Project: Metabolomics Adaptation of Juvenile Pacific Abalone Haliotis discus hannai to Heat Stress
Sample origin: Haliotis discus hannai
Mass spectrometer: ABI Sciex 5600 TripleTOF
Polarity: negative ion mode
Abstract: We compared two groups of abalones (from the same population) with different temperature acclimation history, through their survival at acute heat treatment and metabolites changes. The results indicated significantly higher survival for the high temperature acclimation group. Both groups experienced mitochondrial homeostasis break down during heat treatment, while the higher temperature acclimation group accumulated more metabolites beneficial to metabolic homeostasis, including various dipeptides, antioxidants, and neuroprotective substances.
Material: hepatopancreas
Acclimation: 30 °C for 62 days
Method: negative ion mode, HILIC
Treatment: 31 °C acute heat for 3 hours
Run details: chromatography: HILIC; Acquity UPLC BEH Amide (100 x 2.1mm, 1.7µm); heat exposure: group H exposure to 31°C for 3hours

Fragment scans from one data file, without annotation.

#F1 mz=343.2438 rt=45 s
46.9960	31
71.0519	23
79.9572	31
105.0207	31
107.0844	23
119.9728	39
129.0522	100
151.1132	31
161.1400	39
177.1327	23
187.1091	23
199.1694	46
207.1431	23
255.2289	51

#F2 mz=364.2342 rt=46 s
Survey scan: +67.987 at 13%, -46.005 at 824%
61.9876	100
79.9572	25
80.9631	25
119.9790	25
122.9698	17
124.0083	42
129.0522	17
152.0024	17
194.0150	17
197.0432	17
207.1349	17
227.2095	17
228.2084	17
284.0923	17

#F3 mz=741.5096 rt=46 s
122.9760	11
129.0602	11
152.9899	11
163.0437	11
218.0179	11
229.0073	22
255.2333	100
256.9965	22
269.0108	22
271.0198	22
275.1931	58
403.0392	22
411.2054	22
485.2269	22

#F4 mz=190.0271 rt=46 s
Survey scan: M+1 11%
61.9886	6
65.9969	2
73.0269	2
76.9610	2
79.9583	6
80.9668	8
106.9810	2
115.0448	4
116.0509	8
143.0422	2
144.0440	100
172.0374	27

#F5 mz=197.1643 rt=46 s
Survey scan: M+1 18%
41.9968	100
45.9927	29
58.0298	29
59.0167	67
68.9951	29
79.9583	67
91.0324	33
92.0125	33
96.9597	33
116.9215	33
125.0195	33
144.0508	33
153.0957	33
172.0393	33

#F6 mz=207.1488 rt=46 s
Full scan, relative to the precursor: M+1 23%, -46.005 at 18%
41.9959	25
42.9990	50
59.0157	75
61.9864	50
69.0336	50
79.9571	75
80.9642	100
81.9574	25
83.0077	25
95.0102	25
96.9569	25
107.0101	25
143.0523	50
199.1731	50

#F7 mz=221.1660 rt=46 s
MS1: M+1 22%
59.0135	28
66.0152	9
77.0412	18
79.9583	46
80.9617	100
81.9536	9
82.9591	18
91.0552	37
93.0357	9
119.9711	28
129.0552	18
133.9914	37
190.0188	28
205.1230	18

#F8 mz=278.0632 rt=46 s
42.0005	8
61.9908	8
79.9558	51
80.9630	100
94.9828	12
106.9796	60
113.0937	8
124.0065	16
129.0536	12
133.9931	8
165.0250	8
170.0635	12
182.0590	8
214.0806	12

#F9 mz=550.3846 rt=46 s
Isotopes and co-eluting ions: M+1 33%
61.9875	9
119.9772	13
121.9727	13
122.9758	17
129.0568	100
153.9785	9
245.1727	9
309.1681	9
358.1751	9
390.1931	17
420.2072	9
522.3255	9
548.6578	9

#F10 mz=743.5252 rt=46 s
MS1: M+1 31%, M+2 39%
80.9137	3
119.9788	8
122.9773	3
129.0536	11
162.8317	3
218.0176	3
255.2329	8
303.2124	3
317.2158	6
319.2163	3
401.2181	3
413.1648	3
422.1597	3
550.3478	100

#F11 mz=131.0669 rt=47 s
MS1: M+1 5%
41.9986	100
43.0175	43
45.0012	43
51.0238	43
69.0383	50
71.0210	43
84.0545	43
85.0676	43
89.0243	43
99.9253	50

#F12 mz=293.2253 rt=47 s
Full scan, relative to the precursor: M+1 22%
59.0146	4
71.0127	8
113.0982	22
122.0363	3
167.1076	7
177.0931	5
179.1092	3
192.1148	9
195.1379	8
220.1454	58
221.1558	100
236.1023	42
249.1805	9
275.1646	16

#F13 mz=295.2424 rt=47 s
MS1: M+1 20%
79.9571	20
96.9611	20
113.0967	20
119.9726	100
125.0965	24
179.1393	24
195.1340	26
199.1671	53
220.1434	41
221.1516	65
222.1517	20
251.2389	36
277.2128	45
293.2120	52

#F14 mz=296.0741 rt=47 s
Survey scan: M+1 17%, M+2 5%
79.9571	17
80.9668	45
106.9825	8
117.0704	5
119.9757	3
121.9913	4
124.0065	100
133.9914	17
150.0231	7
160.0729	11
161.0577	16
188.0731	33
226.0541	23

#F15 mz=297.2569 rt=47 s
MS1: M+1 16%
71.0518	9
79.9596	14
80.9642	66
124.0065	95
125.0100	14
129.0552	81
133.9898	9
161.0666	9
183.0121	44
183.1395	11
189.0728	14
197.1533	14
199.1314	11
279.2310	100

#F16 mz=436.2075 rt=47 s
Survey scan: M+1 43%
41.9977	18
61.9908	35
95.0513	18
119.9757	67
124.0034	18
127.0515	18
129.0504	100
130.0549	27
218.0114	18
268.1190	56
300.1126	27
345.0867	18
392.1971	56
418.1902	18

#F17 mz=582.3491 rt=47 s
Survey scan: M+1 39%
61.9908	13
119.9757	62
122.9758	7
129.0552	30
130.0549	10
152.9966	7
257.2327	7
278.2292	7
301.2165	100
303.2320	7
329.2441	13
335.2097	7
336.2293	7
348.1662	7

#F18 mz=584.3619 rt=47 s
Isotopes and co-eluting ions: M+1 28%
61.9864	29
79.9634	10
119.9757	100
122.9789	19
129.0536	90
153.9802	19
202.0233	19
280.0982	19
301.2287	29
302.2197	19
303.2271	83
338.2319	19
457.1918	19
582.2956	39

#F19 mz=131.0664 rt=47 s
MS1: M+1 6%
41.0082	86
41.9977	86
44.9974	86
47.9681	86
51.0258	86
55.0221	86
61.9886	86
69.0009	86
72.9981	86
80.9137	86
83.9347	100
87.0098	86
99.9295	86
100.9407	100

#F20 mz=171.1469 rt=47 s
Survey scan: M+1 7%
41.9996	43
45.0012	43
57.0364	43
60.9134	43
69.0371	43
73.0293	43
78.9187	43
79.9583	100
81.0363	43
82.0108	43
95.9494	100
96.9555	100
107.0508	50
144.0457	50

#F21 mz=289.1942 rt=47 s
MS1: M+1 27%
41.9986	12
59.0178	18
61.9864	66
79.9583	12
83.0500	18
85.0287	18
87.0452	12
91.0538	18
111.0792	24
125.0619	18
129.0536	100
169.0369	24
215.1264	30
281.2424	18

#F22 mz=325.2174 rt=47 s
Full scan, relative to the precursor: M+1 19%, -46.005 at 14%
59.0146	6
61.9908	8
79.9558	5
109.0667	5
129.0536	8
167.1403	8
183.0121	18
193.1602	6
207.1730	6
249.1849	56
275.1623	26
281.2141	8
293.1759	100
299.2611	10

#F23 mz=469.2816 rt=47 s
61.9864	35
79.9583	6
91.0592	8
113.0174	6
119.9788	8
122.9758	11
124.0033	6
125.0540	6
129.0568	100
130.0613	8
155.1070	6
295.2199	8
301.2115	6
469.2747	8

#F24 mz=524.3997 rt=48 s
61.9864	100
79.9558	4
92.9300	4
119.9726	27
121.9665	4
122.9789	8
123.9783	8
129.0568	21
130.0597	4
143.0019	4
153.9802	4
331.2564	26
346.2624	8
480.3750	8

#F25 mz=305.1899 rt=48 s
59.0113	40
61.9897	80
71.0517	80
103.0540	40
109.0638	60
129.0568	100
187.0242	40
189.1249	60
205.1512	40
231.1405	40
233.1189	40
249.1516	40
287.1698	40
303.2344	40

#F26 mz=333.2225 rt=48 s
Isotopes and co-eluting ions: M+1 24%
43.0212	36
59.0156	65
61.9897	27
69.0371	36
79.9583	27
83.0526	27
95.0485	36
121.1051	36
129.0552	100
135.0819	36
167.1094	45
169.0789	36
177.1342	36
235.1359	45

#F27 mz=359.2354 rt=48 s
59.0156	7
61.9897	7
124.0080	7
129.0536	100
135.0639	4
146.0869	7
161.1344	7
217.1221	7
227.0312	7
240.1422	7
258.0154	7
277.1122	7
337.2479	11
341.2079	7

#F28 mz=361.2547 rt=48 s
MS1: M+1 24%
101.0593	3
129.0552	100

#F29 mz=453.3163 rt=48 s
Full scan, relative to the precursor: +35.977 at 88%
59.0124	3
61.9886	11
80.9124	3
91.0418	3
119.9695	5
122.9695	5
129.0552	100
169.1027	5
183.1071	8
299.2320	5
343.2253	8
361.2401	5
371.2309	5
379.2449	17

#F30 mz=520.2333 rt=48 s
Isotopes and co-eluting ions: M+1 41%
45.9994	3
61.9875	18
112.9592	4
119.9772	30
122.9727	3
129.0568	100
243.1590	3
484.3101	22
